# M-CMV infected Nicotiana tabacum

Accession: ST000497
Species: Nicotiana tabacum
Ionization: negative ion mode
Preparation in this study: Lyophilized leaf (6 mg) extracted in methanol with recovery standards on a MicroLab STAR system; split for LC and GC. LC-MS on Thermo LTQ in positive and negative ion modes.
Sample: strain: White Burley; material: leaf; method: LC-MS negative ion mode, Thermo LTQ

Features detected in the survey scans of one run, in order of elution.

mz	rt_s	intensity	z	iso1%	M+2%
535.3	195	4.3e4	1	28	7
698.3	195	2.7e4	1	40	9
598.1	195	6.3e3	1	23	-
684.3	196	6.6e3	1	40	-
821.3	201	1.7e4	1	51	15
92.2	202	1.0e4	-	-	-
417.3	202	6.6e3	1	31	11
449.2	207	4.6e4	1	22	9
411.0	208	3.1e4	1	23	-
837.3	208	7.1e3	1	54	-
454.8	208	5.9e4	1	21	6
142.1	209	6.6e3	-	-	-
144.2	213	7.1e3	-	-	-
456.8	219	7.9e3	1	17	-
431.3	219	1.4e4	1	24	-
413.2	219	9.0e3	1	42	-
821.3	220	1.3e5	1	42	13
843.3	220	6.2e3	1	46	-
884.4	224	6.0e3	1	45	-
835.4	229	1.4e5	1	45	13
401.2	229	6.0e3	1	42	-
369.1	232	3.8e4	1	16	-
805.4	234	1.3e4	1	33	17
413.2	237	6.8e3	1	20	-
819.3	240	8.9e3	1	53	17
371.2	242	1.9e4	1	20	-
395.2	243	6.4e3	1	28	-
242.2	245	3.8e4	1	16	-
158.1	250	2.1e6	1	9	1
92.9	250	4.3e4	-	-	-
805.4	250	2.5e4	1	42	9
317.0	250	8.7e3	-	-	-
156.4	250	6.9e4	-	-	-
92.3	250	1.3e4	-	-	-
327.2	251	3.7e5	1	20	3
155.3	251	1.4e4	-	-	-
349.3	251	7.9e3	1	31	-
411.1	251	6.0e3	1	31	-
321.2	254	8.7e3	1	16	-
835.4	257	8.3e3	1	41	15
471.0	261	6.6e3	1	31	12
92.3	262	1.1e4	-	-	-
329.2	264	1.2e5	1	20	4
803.4	265	5.4e4	1	42	13
329.3	267	5.0e4	1	20	-
311.3	272	1.8e4	1	17	-
92.4	272	1.0e4	-	-	-
341.2	276	6.0e3	1	24	-
309.2	277	1.9e4	1	21	-
92.3	279	9.3e3	-	-	-
309.2	281	3.1e4	1	20	-
174.2	281	6.3e3	-	-	-
146.0	282	5.9e3	-	-	-
453.2	283	6.6e3	1	30	13
228.9	283	6.5e3	-	-	-
187.1	284	7.2e3	-	-	-
377.0	285	1.3e4	1	23	6
293.1	286	2.3e5	1	18	3
305.1	287	6.3e3	1	30	-
309.2	287	3.6e4	1	19	-
83.0	287	8.4e3	-	-	-
447.3	290	1.8e4	1	20	4
311.2	291	1.1e4	-	-	-
92.2	291	8.7e3	-	-	-
483.0	293	8.3e3	1	29	-
197.1	294	3.0e4	-	-	-
309.2	294	2.1e4	-	-	-
311.2	294	1.6e4	1	24	-
423.3	294	9.7e3	1	28	-
309.3	296	2.1e4	1	23	-
311.3	296	1.7e4	1	30	-
435.3	296	6.5e3	-	-	-
291.2	297	1.8e4	1	16	-
277.2	297	8.8e3	1	24	-
190.2	299	1.0e6	1	10	1
189.3	299	1.7e5	-	-	-
188.3	299	2.5e4	-	-	-
226.2	299	1.4e4	-	-	-
171.2	301	1.1e4	-	-	-
505.4	301	7.0e3	1	31	-
309.3	302	1.1e4	-	-	-
291.9	303	1.3e4	-	-	-
250.2	303	9.9e3	-	-	-
428.9	303	9.4e3	-	-	-
385.0	303	8.3e3	-	-	-
307.4	303	8.0e3	-	-	-
337.2	303	7.9e3	1	26	-
428.4	303	5.9e3	-	-	-
365.3	303	9.6e3	1	25	-
277.2	304	1.1e4	-	-	-
447.3	306	2.5e4	1	19	11
437.3	306	1.0e4	1	25	-
365.3	307	1.9e4	1	21	5
194.1	307	9.1e3	1	15	9
293.3	308	1.6e5	1	16	3
291.3	308	6.5e4	1	27	-
277.2	309	1.1e4	1	21	-
313.4	309	6.8e3	-	-	-
137.0	309	6.1e3	-	-	-
185.1	309	2.4e4	-	-	-
